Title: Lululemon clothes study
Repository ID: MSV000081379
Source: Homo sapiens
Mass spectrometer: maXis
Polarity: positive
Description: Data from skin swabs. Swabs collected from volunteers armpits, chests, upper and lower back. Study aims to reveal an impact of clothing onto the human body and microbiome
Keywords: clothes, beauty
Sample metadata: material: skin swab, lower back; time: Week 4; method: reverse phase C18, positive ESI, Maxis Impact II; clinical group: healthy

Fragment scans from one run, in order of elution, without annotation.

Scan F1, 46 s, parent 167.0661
# mz	rel. int.
84.958	167
84.976	119
113.938	61
120.082	122
120.097	82
130.963	51
131.049	105
131.951	75
144.005	71
148.982	85
149.961	78
150.056	61
163.014	68
167.068	1000

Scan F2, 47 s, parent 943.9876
# mz	rel. int.
477.826	55
654.054	291
798.789	146
851.549	227
943.986	1000

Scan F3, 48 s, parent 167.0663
# mz	rel. int.
84.958	291
102.971	122
115.967	203
130.965	169
149.067	203
167.068	1000

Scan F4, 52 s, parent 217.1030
# mz	rel. int.
125.098	149
125.131	79
126.093	132
160.994	154
165.093	105
175.023	105
181.036	140
181.074	48
199.074	132
199.994	101
217.105	1000

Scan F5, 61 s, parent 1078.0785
# mz	rel. int.
153.054	105
157.082	1000
233.123	157
269.134	81
365.116	76
601.084	87
714.292	169
753.351	157
768.811	110
806.501	203
860.948	76
943.994	105

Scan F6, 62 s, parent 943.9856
# mz	rel. int.
260.105	246
354.078	290
449.935	114
501.099	53
662.981	193
722.345	193
748.651	167
766.884	96
920.474	114
932.707	211
933.498	202
943.995	1000

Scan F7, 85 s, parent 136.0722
# mz	rel. int.
93.067	155
136.074	1000

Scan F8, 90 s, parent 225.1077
# mz	rel. int.
93.070	252
166.090	228
177.981	244
178.055	205
183.106	181
191.177	220
197.070	244
200.947	244
206.976	244
207.065	126
225.111	1000

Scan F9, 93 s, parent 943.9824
# mz	rel. int.
336.108	54
379.945	54
547.887	179
599.981	143
614.857	161
761.171	98
838.339	54
943.994	1000

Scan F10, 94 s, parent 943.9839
# mz	rel. int.
226.917	142
268.971	95
496.789	124
539.648	35
608.012	95
608.936	177
674.316	183
686.909	148
690.855	71
702.440	148
718.689	95
724.879	83
756.864	107
844.595	77
924.697	142
926.987	77
943.990	1000

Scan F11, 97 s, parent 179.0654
# mz	rel. int.
119.054	800
135.009	343
141.962	486
159.952	543
159.972	657
163.078	771
167.059	1000
176.975	429

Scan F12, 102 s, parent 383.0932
# mz	rel. int.
181.079	73
183.105	198
185.040	125
203.030	115
225.111	214
231.930	130
249.055	120
255.034	120
260.109	167
265.076	73
269.144	130
292.125	115
306.903	115
314.848	99
319.103	99
326.923	99
335.050	94
341.058	208
356.195	115
365.120	89
381.044	73
383.099	1000

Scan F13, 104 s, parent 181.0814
# mz	rel. int.
97.969	165
98.099	55
111.036	140
112.861	91
123.101	146
131.992	104
132.153	91
136.045	305
139.084	177
141.960	195
149.021	165
155.064	177
159.968	171
163.086	159
164.937	128
177.957	134
177.981	134
181.084	1000

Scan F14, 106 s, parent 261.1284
# mz	rel. int.
101.084	46
199.127	46
209.171	50
215.061	39
219.081	37
228.185	41
230.032	48
231.054	64
234.918	56
243.175	54
244.027	37
244.049	39
245.030	25
245.061	43
261.131	1000

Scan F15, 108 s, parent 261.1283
# mz	rel. int.
109.072	130
113.062	104
147.085	100
183.102	122
195.009	96
207.062	83
217.075	165
218.901	83
222.038	96
222.077	113
222.769	26
225.150	104
226.074	117
227.160	109
229.742	83
241.056	126
242.173	117
245.067	87
258.986	52
261.130	1000

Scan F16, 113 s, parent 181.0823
# mz	rel. int.
89.956	289
125.071	306
140.107	215
141.964	182
150.962	256
155.075	231
159.965	388
165.029	174
165.091	132
170.953	83
177.970	124
177.992	141
179.224	74
181.084	1000

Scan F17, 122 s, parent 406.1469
# mz	rel. int.
104.069	323
153.059	241
165.060	211
170.051	218
179.069	293
181.049	451
182.053	248
223.088	301
225.109	195
233.083	278
234.092	188
234.113	203
286.078	195
303.090	1000
303.299	203
304.058	241
304.093	474
341.187	271
356.030	286
360.950	188
391.467	361
404.229	188

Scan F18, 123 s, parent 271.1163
# mz	rel. int.
123.043	192
155.106	164
168.077	158
171.065	185
180.059	185
186.090	82
207.211	116
212.070	158
217.117	226
226.090	144
229.088	171
234.957	171
235.948	62
237.090	103
239.054	151
255.117	151
258.045	75
271.120	1000

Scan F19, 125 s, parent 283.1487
# mz	rel. int.
119.069	106
121.098	139
139.039	117
153.017	194
153.128	156
163.111	161
171.083	139
183.105	139
217.131	239
218.139	133
223.093	139
237.081	128
239.051	106
252.015	156
259.082	144
265.080	167
265.137	117
266.989	122
270.161	178
279.018	144
281.158	156
283.153	1000

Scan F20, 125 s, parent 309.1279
# mz	rel. int.
165.096	454
179.027	796
183.097	454
209.047	568
209.113	523
214.997	500
216.026	591
217.971	546
224.168	523
243.266	296
268.077	568
270.125	318
276.092	613
282.067	909
291.115	454
300.890	182
304.111	1000
304.253	296
305.060	182

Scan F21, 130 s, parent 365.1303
# mz	rel. int.
105.108	236
143.101	189
159.117	165
169.081	197
185.080	331
186.092	189
210.117	197
234.104	197
236.082	181
264.081	189
271.039	299
299.124	213
306.087	236
313.098	236
317.980	283
320.150	197
329.116	205
331.121	181
338.837	268
342.026	181
343.985	213
365.134	1000

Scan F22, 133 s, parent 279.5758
# mz	rel. int.
85.024	167
130.030	176
155.027	152
168.041	252
169.048	157
182.088	162
182.997	205
185.048	186
185.081	367
202.046	205
205.058	176
211.049	162
227.037	195
227.101	167
228.043	195
229.031	162
253.002	195
261.112	291
268.040	171
268.073	1000
269.069	157
277.076	471

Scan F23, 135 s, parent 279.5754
# mz	rel. int.
166.077	697
167.067	636
174.071	969
179.021	909
185.083	576
204.010	636
219.066	879
220.062	788
221.075	606
223.093	576
234.951	454
235.086	636
243.160	576
259.069	909
268.194	1000

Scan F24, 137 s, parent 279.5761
# mz	rel. int.
97.030	214
98.976	318
124.993	247
133.065	299
153.053	383
155.065	318
156.025	286
158.996	214
161.007	214
170.050	221
185.081	1000
202.053	266
223.054	266
225.010	247
232.059	474
243.070	234
244.996	221
251.074	234
259.062	727
268.070	890
269.078	247
277.078	396

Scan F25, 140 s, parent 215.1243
# mz	rel. int.
93.068	209
95.048	227
126.059	264
155.108	245
162.966	218
169.047	127
195.043	391
197.084	236
215.126	1000

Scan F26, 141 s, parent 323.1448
# mz	rel. int.
125.133	154
185.018	166
199.007	166
202.027	114
211.056	126
213.074	149
221.075	57
231.051	109
254.910	143
275.973	183
295.008	131
301.004	74
303.129	120
304.236	189
305.136	154
305.189	154
307.088	126
323.149	1000

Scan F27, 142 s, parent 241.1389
# mz	rel. int.
93.070	131
95.050	89
101.060	140
128.163	89
132.105	271
139.110	164
145.046	75
147.078	98
165.119	89
172.066	117
195.107	84
197.127	234
205.132	154
207.011	98
224.001	112
225.112	107
241.141	1000

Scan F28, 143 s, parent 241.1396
# mz	rel. int.
119.082	195
132.098	188
163.083	181
170.087	128
181.020	208
183.095	201
193.068	188
197.133	396
201.020	148
205.087	141
222.074	208
223.114	255
223.204	148
238.177	81
241.141	1000

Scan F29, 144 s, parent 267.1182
# mz	rel. int.
112.897	515
141.092	667
157.099	667
163.035	303
181.079	606
184.098	1000
204.073	697
209.073	364
215.108	697
220.117	667
225.103	394
231.027	515
249.046	515
249.111	667
251.175	394
265.140	788

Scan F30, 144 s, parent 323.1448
# mz	rel. int.
97.029	157
100.111	179
145.020	134
151.068	216
155.054	246
235.092	209
240.080	261
245.033	157
247.089	179
251.042	134
266.111	142
271.022	179
272.746	134
275.050	231
285.071	164
287.072	209
287.128	134
289.029	172
304.107	142
304.194	202
307.164	239
323.147	1000

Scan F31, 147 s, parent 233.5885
# mz	rel. int.
95.089	696
98.978	522
129.093	522
133.081	478
135.076	630
147.118	304
151.075	782
157.094	500
165.126	500
177.007	1000
190.049	413
197.112	478
201.006	456
204.064	696
213.083	565
215.125	391
222.083	413
224.096	696
229.160	609

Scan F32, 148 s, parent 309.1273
# mz	rel. int.
102.055	101
183.124	76
184.068	89
202.103	97
205.104	114
218.080	131
243.017	55
249.146	89
263.127	68
273.036	76
290.891	84
291.264	89
293.147	89
300.209	93
306.093	59
307.114	143
307.140	118
309.129	1000

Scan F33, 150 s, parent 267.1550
# mz	rel. int.
98.975	108
99.082	116
105.071	103
109.064	108
117.072	121
151.119	95
165.055	112
167.105	129
170.071	129
187.080	99
189.125	91
191.086	147
204.078	142
209.099	95
210.119	116
233.114	91
235.095	73
236.101	69
248.753	56
249.119	250
250.115	52
267.158	1000

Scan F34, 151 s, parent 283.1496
# mz	rel. int.
97.027	114
98.979	114
109.066	122
143.007	114
151.040	114
169.088	125
170.063	145
209.069	122
218.065	149
219.034	114
223.998	125
227.076	133
233.069	153
237.148	118
242.080	114
247.195	122
251.085	263
260.089	286
265.146	204
266.156	114
281.136	149
283.153	1000

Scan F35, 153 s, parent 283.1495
# mz	rel. int.
84.044	81
109.033	57
115.074	59
145.101	64
147.048	89
158.994	84
167.046	86
177.004	69
199.105	74
201.091	77
213.115	77
218.071	101
243.029	79
247.143	109
251.086	158
251.118	81
263.095	77
264.087	91
265.148	91
266.147	91
281.130	62
283.151	1000

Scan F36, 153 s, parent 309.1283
# mz	rel. int.
109.099	139
117.091	153
122.027	116
165.044	153
165.091	125
168.026	157
183.097	125
197.081	130
205.078	93
205.109	181
212.107	185
222.086	144
223.040	153
235.052	111
235.128	107
248.179	125
251.124	107
275.159	120
279.154	69
287.028	60
291.189	93
309.131	1000

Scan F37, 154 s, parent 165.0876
# mz	rel. int.
158.071	95
165.089	1000

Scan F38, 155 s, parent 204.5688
# mz	rel. int.
90.058	582
121.103	473
135.083	455
142.064	545
142.097	509
157.071	509
158.117	1000
159.130	491
165.085	400
165.124	436
165.872	382
177.004	455
183.070	473
185.075	364
186.076	673
187.093	945
187.131	291
189.106	709
195.079	473
203.038	309

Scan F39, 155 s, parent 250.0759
# mz	rel. int.
85.029	479
97.032	521
107.049	901
107.876	394
110.012	394
116.983	422
125.097	451
133.049	465
137.023	479
173.136	408
184.060	549
185.040	493
192.960	422
193.065	957
199.060	493
201.007	704
219.017	1000
221.066	507
223.055	408
223.084	479
226.102	422
228.067	563

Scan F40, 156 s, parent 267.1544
# mz	rel. int.
109.066	95
120.088	99
125.058	134
157.096	73
158.069	107
160.108	57
167.020	126
182.058	153
187.115	84
189.090	103
203.109	69
204.093	69
204.129	50
205.038	99
215.134	76
223.135	92
249.115	233
249.146	84
265.147	122
267.158	1000

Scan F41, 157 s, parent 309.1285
# mz	rel. int.
93.072	133
169.088	91
181.055	116
189.153	108
199.116	95
199.152	100
209.081	129
215.073	95
225.105	125
232.987	137
247.132	108
255.059	129
274.090	133
279.164	104
281.027	125
289.080	133
289.110	129
292.128	108
293.009	178
293.131	166
307.154	158
309.132	1000

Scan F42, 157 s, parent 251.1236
# mz	rel. int.
81.034	170
95.089	117
101.999	146
107.048	126
121.061	107
122.102	151
127.076	146
133.084	112
133.102	189
143.089	155
157.069	117
161.060	121
183.062	136
190.129	146
191.108	107
203.071	155
207.831	151
232.157	121
234.950	243
235.138	121
249.109	121
251.125	1000

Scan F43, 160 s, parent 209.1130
# mz	rel. int.
109.064	244
111.082	148
125.100	217
131.081	278
131.910	52
134.016	339
149.060	417
153.092	296
163.141	270
172.971	183
173.132	374
174.936	217
178.989	200
192.117	113
193.004	235
209.114	1000

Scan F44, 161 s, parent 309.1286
# mz	rel. int.
109.097	145
124.122	107
125.062	131
151.036	112
152.053	150
165.085	122
171.070	210
175.136	126
189.046	107
211.059	98
216.987	103
217.125	131
223.090	122
227.001	135
247.173	107
251.086	135
272.036	98
279.128	107
298.060	154
305.094	140
307.156	294
309.131	1000

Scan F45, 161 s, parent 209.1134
# mz	rel. int.
99.052	113
99.080	103
101.062	123
109.095	164
110.871	82
119.086	128
121.063	118
123.077	159
133.101	138
139.046	123
149.056	246
152.095	103
153.084	97
169.088	108
190.148	123
191.083	246
191.149	108
193.070	159
193.126	144
202.970	62
207.048	108
209.115	1000

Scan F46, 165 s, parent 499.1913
# mz	rel. int.
151.039	126
151.058	148
166.085	148
169.050	121
171.028	135
239.091	139
255.112	121
259.108	166
273.056	144
282.140	161
283.151	224
295.086	130
297.057	206
297.170	256
303.087	135
305.095	188
314.061	126
337.121	170
419.138	148
479.237	135
497.189	135
499.191	1000

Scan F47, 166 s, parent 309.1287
# mz	rel. int.
117.095	282
151.036	250
153.021	218
154.019	202
165.101	274
169.052	194
181.051	371
187.118	250
194.090	323
197.039	234
201.096	210
208.949	242
211.134	226
213.089	194
214.078	290
218.866	242
223.108	323
238.014	202
270.177	210
277.052	250
299.096	403
309.131	1000

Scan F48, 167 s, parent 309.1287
# mz	rel. int.
98.973	238
158.992	163
173.100	238
181.043	218
187.047	197
189.169	190
199.080	163
211.091	204
219.037	184
219.114	231
242.276	177
262.088	177
273.108	163
275.027	279
276.155	211
285.081	163
290.086	184
291.186	184
293.137	163
299.107	422
307.129	224
309.133	1000

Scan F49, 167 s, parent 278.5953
# mz	rel. int.
94.951	190
99.042	881
107.083	762
109.100	690
151.004	500
170.974	548
171.060	405
177.994	381
204.064	1000
213.060	976
223.087	452
233.066	476
242.146	524
243.163	595
245.074	571
251.083	714
261.048	548
263.133	524
271.019	643
277.093	619

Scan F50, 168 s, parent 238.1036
# mz	rel. int.
97.105	178
103.076	178
111.080	217
117.091	89
120.067	153
120.082	369
120.098	198
151.080	134
163.070	153
166.087	388
166.108	146
180.107	115
190.970	172
192.103	1000
192.144	121
201.009	178
201.088	115
214.936	185
219.096	261
220.098	318
231.097	274
238.107	242

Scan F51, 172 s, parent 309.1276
# mz	rel. int.
99.046	206
107.083	206
108.095	219
123.077	174
151.043	181
160.053	213
161.060	194
171.120	206
206.095	194
207.054	181
207.140	161
217.161	200
241.109	200
251.128	168
254.081	245
277.845	297
290.148	174
293.035	187
293.224	290
299.072	406
307.152	400
309.131	1000

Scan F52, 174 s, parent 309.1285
# mz	rel. int.
145.051	161
147.078	138
169.088	201
174.071	138
176.105	144
176.131	138
185.015	207
186.963	167
191.067	161
195.137	190
213.167	161
219.025	144
236.085	155
237.093	138
261.032	178
286.071	161
289.134	184
291.135	201
293.215	144
307.147	385
307.172	161
309.132	1000

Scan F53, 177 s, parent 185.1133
# mz	rel. int.
109.064	122
111.082	132
121.100	49
123.076	132
148.972	151
163.121	141
167.067	141
167.108	98
179.979	93
185.116	1000

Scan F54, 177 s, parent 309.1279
# mz	rel. int.
118.093	254
131.049	213
155.108	246
167.061	205
181.017	205
181.049	271
181.069	262
195.090	328
211.096	262
211.174	385
215.098	254
219.016	221
244.111	238
250.103	213
252.996	279
276.151	238
276.995	271
284.053	262
288.078	246
293.213	197
295.083	312
309.131	1000

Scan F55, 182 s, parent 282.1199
# mz	rel. int.
89.059	391
98.977	438
99.044	625
113.062	422
114.060	391
136.099	375
151.038	406
169.114	453
183.100	422
194.068	594
214.930	422
233.075	391
245.066	438
245.136	469
246.138	375
249.115	531
253.123	438
263.143	1000
264.152	469
267.125	500
272.112	391
278.074	438

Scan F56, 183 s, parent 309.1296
# mz	rel. int.
95.036	139
95.050	161
157.079	217
178.095	178
178.936	122
191.064	144
193.084	178
194.109	167
203.098	167
215.020	139
235.086	144
237.081	156
237.136	144
245.098	178
255.053	144
273.204	128
291.257	150
293.092	172
297.201	156
307.098	133
307.151	528
309.131	1000

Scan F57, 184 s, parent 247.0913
# mz	rel. int.
83.105	214
109.064	185
118.921	36
131.974	155
161.094	167
177.007	179
188.023	179
199.046	107
211.096	179
211.131	143
217.107	196
230.120	137
231.051	113
231.136	131
239.060	161
247.092	1000

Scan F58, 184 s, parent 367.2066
# mz	rel. int.
112.042	185
129.032	222
177.011	244
193.081	222
197.112	237
218.133	548
220.132	222
221.072	222
233.094	200
236.137	1000
237.144	252
239.081	222
242.018	281
255.024	252
296.086	222
309.171	200
327.918	259
341.141	296
350.210	237
351.210	215
365.133	526
365.196	267

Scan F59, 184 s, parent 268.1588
# mz	rel. int.
111.055	1000
117.089	926
152.080	756
167.105	805
173.100	585
189.087	877
189.133	683
191.105	585
195.101	756
207.139	634
213.124	951
215.140	561
224.097	658
231.045	536
231.133	561
233.145	536
234.210	634
247.101	951
249.143	877
250.128	732
251.126	585
268.158	634

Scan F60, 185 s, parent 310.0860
# mz	rel. int.
83.052	377
176.139	403
181.047	403
184.964	493
202.052	558
211.070	403
221.085	454
237.026	688
238.069	441
243.073	389
245.069	727
263.102	545
264.114	389
275.067	441
291.071	415
291.099	389
293.133	519
295.080	428
296.104	428
298.026	597
308.159	987
310.086	1000

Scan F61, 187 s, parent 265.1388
# mz	rel. int.
97.064	67
99.044	59
117.067	75
143.103	75
151.114	72
153.022	82
162.098	64
163.060	95
173.115	59
179.040	80
205.086	75
205.124	95
207.111	93
209.116	209
214.081	98
229.118	85
231.103	64
235.104	98
237.099	67
247.091	116
249.146	129
265.141	1000

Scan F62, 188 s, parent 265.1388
# mz	rel. int.
103.090	40
139.049	46
149.096	46
171.112	45
173.066	43
173.121	55
190.049	48
194.904	38
202.058	43
205.089	48
207.131	43
209.067	41
209.124	75
217.078	35
225.120	43
231.066	46
245.067	33
246.071	45
249.119	48
249.147	114
256.119	53
265.141	1000

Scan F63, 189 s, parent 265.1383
# mz	rel. int.
99.044	37
111.005	34
113.058	34
115.072	37
119.091	36
137.058	52
149.089	45
167.098	53
203.141	30
204.941	28
205.082	83
209.118	91
222.122	34
223.093	31
229.115	34
231.136	45
248.094	31
249.114	46
249.147	89
258.080	39
262.165	33
265.141	1000
